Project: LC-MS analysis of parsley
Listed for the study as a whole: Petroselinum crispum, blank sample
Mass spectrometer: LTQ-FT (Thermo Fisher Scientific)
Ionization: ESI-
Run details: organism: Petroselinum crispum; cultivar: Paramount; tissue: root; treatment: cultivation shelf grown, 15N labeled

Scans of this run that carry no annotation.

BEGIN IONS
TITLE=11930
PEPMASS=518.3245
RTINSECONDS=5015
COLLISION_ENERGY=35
256.1058 2
279.2715 100
482.2578 3
END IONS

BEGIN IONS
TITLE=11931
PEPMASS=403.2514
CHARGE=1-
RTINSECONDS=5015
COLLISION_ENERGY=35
152.8456 3
175.0260 4
192.9814 4
219.0890 4
272.1172 4
295.1882 2
297.1203 2
317.1929 2
321.2926 3
323.1706 3
334.7366 5
339.3790 92
341.1966 6
343.3078 4
345.6847 3
357.2665 100
359.2133 20
371.2835 2
373.3461 6
383.3659 3
385.3496 46
387.4390 11
END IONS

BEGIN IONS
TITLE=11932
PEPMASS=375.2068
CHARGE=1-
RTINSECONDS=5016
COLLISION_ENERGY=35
217.0248 3
250.0127 2
271.1931 5
291.1702 3
303.2597 10
313.2446 3
317.0629 2
329.3062 100
331.3455 17
332.9874 2
339.2542 5
347.3586 7
355.0454 12
356.7613 5
END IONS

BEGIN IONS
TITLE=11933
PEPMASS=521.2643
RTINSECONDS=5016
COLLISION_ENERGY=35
152.9643 11
280.3218 3
433.2964 100
467.3942 3
485.1495 4
502.3414 3
503.1596 4
END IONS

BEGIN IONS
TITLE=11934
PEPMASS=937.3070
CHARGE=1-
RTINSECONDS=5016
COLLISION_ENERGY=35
487.1846 4
488.3338 26
503.2196 9
504.3780 7
505.3843 4
606.5795 7
625.1858 4
626.1765 3
679.5062 7
712.8120 5
726.7571 8
745.0865 4
793.7526 5
799.2166 59
800.2543 100
815.7092 6
817.2039 12
818.0410 7
854.1556 5
855.9008 11
901.9614 4
920.4724 15
END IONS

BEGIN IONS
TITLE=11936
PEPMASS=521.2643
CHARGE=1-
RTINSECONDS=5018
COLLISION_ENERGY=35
153.0035 10
279.2615 2
280.3334 2
281.3503 2
433.2949 100
434.4094 2
475.2429 3
502.5277 3
503.5078 4
END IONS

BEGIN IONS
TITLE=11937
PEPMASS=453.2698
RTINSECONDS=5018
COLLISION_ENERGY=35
407.3542 100
409.1973 2
435.0294 4
END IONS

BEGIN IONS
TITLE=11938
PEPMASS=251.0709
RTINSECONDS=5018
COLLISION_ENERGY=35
96.8825 3
113.0103 7
125.1329 5
143.0287 6
160.8935 12
167.1683 17
183.1972 3
190.8401 5
192.1116 7
195.2270 7
207.1697 100
208.0519 14
209.1086 11
214.9390 8
221.2599 3
222.1275 9
223.1536 33
232.2671 12
233.1106 27
235.1393 4
END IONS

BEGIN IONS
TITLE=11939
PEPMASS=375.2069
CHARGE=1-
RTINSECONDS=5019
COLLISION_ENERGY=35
217.1226 3
287.2581 2
313.3505 5
316.1121 3
329.2818 100
331.3169 15
337.2137 3
347.4023 6
357.1992 30
END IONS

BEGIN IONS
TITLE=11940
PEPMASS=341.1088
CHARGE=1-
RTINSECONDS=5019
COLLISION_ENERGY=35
100.8910 5
112.8954 9
118.9870 20
130.9303 6
142.9751 15
160.9054 13
179.0876 63
182.9280 9
207.2467 3
208.0422 6
213.0574 3
257.0539 4
281.1732 5
285.1855 4
294.9541 16
296.9698 28
297.9817 7
312.8702 7
322.1856 18
323.3593 100
325.3102 20
334.8284 4
END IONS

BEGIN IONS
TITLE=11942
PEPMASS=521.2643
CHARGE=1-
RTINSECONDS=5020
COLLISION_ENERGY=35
152.9514 8
433.3059 100
END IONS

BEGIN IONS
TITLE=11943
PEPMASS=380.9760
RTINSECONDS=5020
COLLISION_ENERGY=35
119.0042 3
169.0972 7
171.0591 2
217.0550 100
260.8913 22
266.8684 4
321.1951 10
334.8402 4
337.0960 24
344.1354 5
350.3299 3
362.1545 2
363.1635 4
365.1977 3
END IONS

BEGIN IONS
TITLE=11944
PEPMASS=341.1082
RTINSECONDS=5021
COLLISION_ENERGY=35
100.9820 6
112.8637 9
118.9287 8
130.9767 4
142.9931 17
160.9188 19
179.0487 65
183.0005 4
189.1053 6
207.2291 3
208.0774 5
223.2279 3
242.0849 8
267.2564 6
281.1780 7
295.2497 6
297.0802 16
298.1714 3
322.1822 39
323.2984 100
324.0153 4
325.3649 31
END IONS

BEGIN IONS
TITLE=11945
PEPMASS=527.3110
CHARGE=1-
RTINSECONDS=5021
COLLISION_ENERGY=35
277.3152 2
467.4203 100
504.0543 3
509.2927 7
510.3297 5
517.7817 2
END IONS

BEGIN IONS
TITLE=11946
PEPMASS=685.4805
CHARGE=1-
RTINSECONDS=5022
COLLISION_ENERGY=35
255.2662 28
279.3445 100
363.9498 2
393.1922 3
403.2439 2
423.3573 20
447.3007 2
543.2647 3
589.1902 2
595.1933 2
639.1571 7
640.8876 10
683.8409 5
END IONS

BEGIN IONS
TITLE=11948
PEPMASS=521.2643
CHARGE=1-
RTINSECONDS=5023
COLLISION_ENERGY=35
152.9033 7
153.9719 3
282.3005 3
433.3232 45
434.3602 100
503.6501 3
END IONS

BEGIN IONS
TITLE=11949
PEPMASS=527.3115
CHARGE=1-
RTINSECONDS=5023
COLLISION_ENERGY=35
467.3604 100
509.3765 8
END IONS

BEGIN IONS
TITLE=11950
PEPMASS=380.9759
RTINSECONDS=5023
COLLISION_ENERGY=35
118.8665 15
169.0429 10
181.1200 4
217.1362 100
230.9958 10
261.0401 19
263.1887 5
290.2441 3
301.1858 3
302.2066 3
307.2704 3
319.2753 4
321.1295 17
334.2119 4
335.0804 6
337.1677 46
343.4044 7
349.8663 9
353.3065 3
362.3513 4
363.2730 25
364.0099 7
END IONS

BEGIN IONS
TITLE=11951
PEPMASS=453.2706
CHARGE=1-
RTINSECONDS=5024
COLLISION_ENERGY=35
407.4608 100
435.2148 5
END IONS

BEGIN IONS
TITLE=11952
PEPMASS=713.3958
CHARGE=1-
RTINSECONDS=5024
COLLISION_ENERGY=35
238.0739 4
357.2730 13
371.1044 5
391.2565 4
451.2447 9
459.2371 17
460.3426 7
482.5635 3
505.3495 7
507.6942 5
537.6141 4
544.4619 10
549.4554 5
554.7947 4
561.0819 3
599.2099 3
629.8418 6
667.3956 100
669.0248 5
677.2047 3
681.0898 6
705.7679 3
END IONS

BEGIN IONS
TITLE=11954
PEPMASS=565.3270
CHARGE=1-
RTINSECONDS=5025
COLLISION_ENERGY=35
504.7303 4
505.3397 100
END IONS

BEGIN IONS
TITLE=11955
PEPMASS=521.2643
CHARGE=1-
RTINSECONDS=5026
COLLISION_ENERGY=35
152.8942 8
153.9206 2
433.2910 43
434.4053 100
484.2692 4
END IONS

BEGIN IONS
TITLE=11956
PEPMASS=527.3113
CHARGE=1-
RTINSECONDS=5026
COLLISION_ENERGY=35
467.3430 100
509.3651 3
END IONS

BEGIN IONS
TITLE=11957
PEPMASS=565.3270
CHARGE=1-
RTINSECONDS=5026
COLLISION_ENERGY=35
506.2773 100
548.3231 3
END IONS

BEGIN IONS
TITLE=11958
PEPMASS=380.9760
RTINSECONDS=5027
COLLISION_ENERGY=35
118.9012 18
169.0265 31
173.1812 5
212.0298 5
217.1014 100
230.8294 6
239.1813 6
243.0413 5
264.2385 7
311.0510 8
312.1201 8
317.7004 7
321.3031 15
323.7977 21
335.1061 9
337.0832 33
339.2959 5
341.0067 9
344.1993 6
353.3321 9
361.3582 11
362.1896 11
END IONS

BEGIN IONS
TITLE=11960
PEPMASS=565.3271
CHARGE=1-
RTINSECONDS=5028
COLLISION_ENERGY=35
279.3753 2
505.3455 100
END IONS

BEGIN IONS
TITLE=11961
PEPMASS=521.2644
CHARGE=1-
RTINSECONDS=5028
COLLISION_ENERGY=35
152.9889 9
433.3137 59
434.3826 100
END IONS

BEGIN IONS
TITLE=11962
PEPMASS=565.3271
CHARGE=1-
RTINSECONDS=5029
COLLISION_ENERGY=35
505.5546 25
506.4108 100
522.5032 2
END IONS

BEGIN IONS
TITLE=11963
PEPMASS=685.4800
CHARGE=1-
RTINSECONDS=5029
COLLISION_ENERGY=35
194.8630 8
255.3194 100
305.2056 10
373.3632 7
413.0181 15
416.1242 7
417.6667 5
427.2249 10
446.8333 6
475.5245 8
575.7027 7
576.5137 10
600.1332 6
600.9360 25
613.3306 11
617.0794 4
623.6794 23
639.4697 12
641.1731 46
667.4658 59
668.2488 10
671.1627 12
END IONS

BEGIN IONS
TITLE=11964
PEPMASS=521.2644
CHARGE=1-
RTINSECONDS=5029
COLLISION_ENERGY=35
152.8963 9
241.2046 2
370.2767 3
433.3107 18
434.3856 55
435.3373 100
476.9969 3
479.2848 7
505.3633 4
END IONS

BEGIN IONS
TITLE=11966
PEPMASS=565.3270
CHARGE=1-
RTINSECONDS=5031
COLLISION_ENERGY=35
279.1625 2
505.3157 100
END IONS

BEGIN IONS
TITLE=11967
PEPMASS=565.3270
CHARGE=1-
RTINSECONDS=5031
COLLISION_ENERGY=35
271.0052 2
470.3350 2
504.6901 5
505.3401 13
506.3640 100
END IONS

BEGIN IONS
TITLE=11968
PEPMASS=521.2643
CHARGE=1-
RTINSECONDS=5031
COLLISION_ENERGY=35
153.0000 12
154.9996 4
241.2592 3
255.2992 2
433.3679 22
434.3748 47
435.4089 100
477.4785 4
485.2068 4
505.4124 6
END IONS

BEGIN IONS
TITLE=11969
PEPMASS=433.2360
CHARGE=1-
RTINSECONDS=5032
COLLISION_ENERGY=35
152.9796 100
171.0128 10
313.2227 2
341.3284 3
371.3438 3
373.3686 2
387.2596 4
393.2075 3
396.3859 3
412.9943 6
END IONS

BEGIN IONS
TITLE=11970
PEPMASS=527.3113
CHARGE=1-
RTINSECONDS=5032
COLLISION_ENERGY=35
368.1436 2
424.0529 3
463.6503 2
467.3981 7
468.4368 100
492.1313 3
511.5778 4
END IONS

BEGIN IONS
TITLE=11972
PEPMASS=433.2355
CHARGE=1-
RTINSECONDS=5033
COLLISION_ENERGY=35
152.9760 100
171.0078 5
373.4048 2
389.3374 4
415.4692 4
END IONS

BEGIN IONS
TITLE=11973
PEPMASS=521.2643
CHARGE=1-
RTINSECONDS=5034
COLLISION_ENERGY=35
152.9684 7
154.9886 3
370.1740 2
433.4009 14
434.4493 59
435.3312 100
479.1257 2
492.8972 2
505.0764 4
END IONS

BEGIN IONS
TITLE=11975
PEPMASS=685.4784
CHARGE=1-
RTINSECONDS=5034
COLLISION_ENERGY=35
255.2413 23
279.2846 100
359.4189 2
589.5053 5
597.4117 2
649.7944 3
653.3029 3
667.0782 6
668.0111 7
676.4393 5
END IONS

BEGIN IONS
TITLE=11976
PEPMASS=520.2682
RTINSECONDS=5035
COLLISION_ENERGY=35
153.0031 7
279.2374 10
280.3002 10
281.2560 4
433.3809 100
446.5241 2
448.2249 3
474.1574 5
482.3174 4
484.2045 8
501.4706 25
502.4045 14
503.4102 3
504.5505 5
513.4312 3
END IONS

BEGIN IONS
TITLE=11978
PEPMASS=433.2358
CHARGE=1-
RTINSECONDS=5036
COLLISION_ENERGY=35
152.9755 100
170.9778 8
341.2752 2
387.0690 2
389.1149 5
415.1204 7
END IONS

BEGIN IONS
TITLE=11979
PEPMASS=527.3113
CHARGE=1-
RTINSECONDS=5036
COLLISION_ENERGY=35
274.1454 3
468.4594 100
492.2626 4
510.3662 3
511.0945 2
END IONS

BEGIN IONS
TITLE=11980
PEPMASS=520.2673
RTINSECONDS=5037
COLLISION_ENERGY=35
152.9801 11
355.6752 2
399.7526 2
433.3664 100
453.4547 5
460.3016 2
474.4708 8
475.3596 3
476.4800 4
483.8242 3
484.4397 6
498.4894 3
501.5622 45
502.5401 31
503.3647 6
504.3599 5
END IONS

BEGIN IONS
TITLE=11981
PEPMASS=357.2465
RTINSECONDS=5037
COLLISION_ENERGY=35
187.1358 2
229.1792 4
231.1422 2
243.2424 4
257.2583 7
271.1241 3
285.3451 6
297.2479 3
311.3034 2
313.3031 9
323.3224 18
339.2393 100
341.1992 8
END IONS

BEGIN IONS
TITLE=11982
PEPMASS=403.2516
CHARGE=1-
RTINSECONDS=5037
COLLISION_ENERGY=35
158.9657 4
205.1823 3
216.1362 3
261.1024 5
275.1814 7
291.2282 10
313.2679 3
313.9798 2
323.3534 22
326.9293 3
334.8054 3
339.2513 100
340.2428 5
341.2169 11
357.1903 100
357.9694 4
359.2229 26
361.6793 2
369.3451 7
371.3278 11
385.2426 61
387.3706 39
END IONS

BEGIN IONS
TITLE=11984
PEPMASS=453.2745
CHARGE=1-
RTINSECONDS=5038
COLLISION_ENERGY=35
197.0372 3
255.2588 100
408.3957 16
END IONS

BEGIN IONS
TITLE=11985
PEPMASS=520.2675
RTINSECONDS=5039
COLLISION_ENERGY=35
153.0086 12
433.3765 100
446.3293 3
474.4573 2
475.4996 5
482.1702 4
483.6661 4
491.6564 2
501.3514 24
502.4005 19
503.4993 4
504.3292 6
END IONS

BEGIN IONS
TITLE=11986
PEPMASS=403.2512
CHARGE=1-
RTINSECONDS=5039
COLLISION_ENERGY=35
129.1606 10
150.9341 4
175.9912 3
190.0917 7
218.0620 4
222.9029 10
247.1000 6
259.0330 5
291.1578 23
313.3169 7
317.3409 2
321.1938 6
323.3474 46
339.3355 100
347.3298 5
357.2966 100
359.3650 45
360.3216 3
367.0611 3
376.3564 3
385.2621 87
387.4339 53
END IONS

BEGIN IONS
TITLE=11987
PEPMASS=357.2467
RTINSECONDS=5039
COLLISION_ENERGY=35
201.1689 3
229.2693 2
243.2199 4
257.2161 3
271.2501 5
272.8281 2
297.2141 4
299.3631 3
311.1915 3
313.3536 3
315.3447 4
323.2513 15
325.3901 3
339.3519 100
341.3596 10
END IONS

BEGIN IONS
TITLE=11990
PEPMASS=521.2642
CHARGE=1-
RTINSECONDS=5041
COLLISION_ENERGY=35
153.0029 9
433.2925 100
END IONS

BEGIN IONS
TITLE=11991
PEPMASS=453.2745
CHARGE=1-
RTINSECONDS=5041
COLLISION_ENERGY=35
197.0417 3
255.2903 100
256.2652 53
408.4192 5
END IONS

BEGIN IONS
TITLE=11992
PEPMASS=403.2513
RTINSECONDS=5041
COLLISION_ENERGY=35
149.0528 4
150.8777 3
162.9021 2
192.2111 3
209.1091 3
273.2816 4
321.6570 2
323.1527 16
325.1164 5
331.2983 3
339.2977 67
340.2299 3
341.1641 4
343.2200 6
355.2962 6
357.2506 100
359.3547 25
375.2935 5
380.2794 9
385.2854 36
386.3979 5
387.4090 19
END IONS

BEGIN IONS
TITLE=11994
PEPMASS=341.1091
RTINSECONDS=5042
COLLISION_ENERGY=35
100.9123 5
113.0014 7
118.9176 13
135.0897 8
143.0096 12
160.8980 13
178.9534 74
183.1526 6
183.9951 4
184.9332 3
189.0935 29
190.0971 11
209.2004 3
212.8781 5
244.0464 3
253.2738 4
279.2513 4
285.2143 3
296.8603 15
322.3169 27
323.2739 100
325.3862 18
END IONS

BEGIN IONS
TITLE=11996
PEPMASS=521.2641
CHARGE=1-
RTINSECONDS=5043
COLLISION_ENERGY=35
152.9292 9
433.2816 100
END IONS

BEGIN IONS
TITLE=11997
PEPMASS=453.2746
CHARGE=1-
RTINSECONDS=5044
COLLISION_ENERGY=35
255.2746 100
407.4516 5
END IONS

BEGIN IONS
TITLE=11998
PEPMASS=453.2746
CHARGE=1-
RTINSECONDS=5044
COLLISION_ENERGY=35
197.0421 2
255.2650 100
256.3074 22
END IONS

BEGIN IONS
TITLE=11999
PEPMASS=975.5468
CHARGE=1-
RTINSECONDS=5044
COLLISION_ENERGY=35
291.1712 27
331.2764 24
453.3055 11
515.1315 17
619.0848 8
631.4461 17
643.2750 25
649.2430 11
683.3600 8
705.0046 17
811.2861 16
869.3295 24
885.4747 10
911.0344 7
914.8472 58
923.3881 100
929.1768 33
930.9509 54
933.7466 8
957.4545 13
960.3494 63
964.7261 14
END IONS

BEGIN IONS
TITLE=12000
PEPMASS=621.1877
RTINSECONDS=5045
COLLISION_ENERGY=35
531.5908 2
532.3088 4
533.3233 2
553.4186 4
575.2359 100
602.9594 2
END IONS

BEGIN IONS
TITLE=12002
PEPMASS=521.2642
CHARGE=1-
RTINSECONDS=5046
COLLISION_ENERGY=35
152.9702 8
433.3014 100
END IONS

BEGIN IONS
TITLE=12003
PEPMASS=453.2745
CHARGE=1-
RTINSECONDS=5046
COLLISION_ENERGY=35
196.9760 3
255.2485 100
407.3824 3
END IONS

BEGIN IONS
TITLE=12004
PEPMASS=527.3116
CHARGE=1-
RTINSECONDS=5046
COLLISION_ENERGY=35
467.3847 100
END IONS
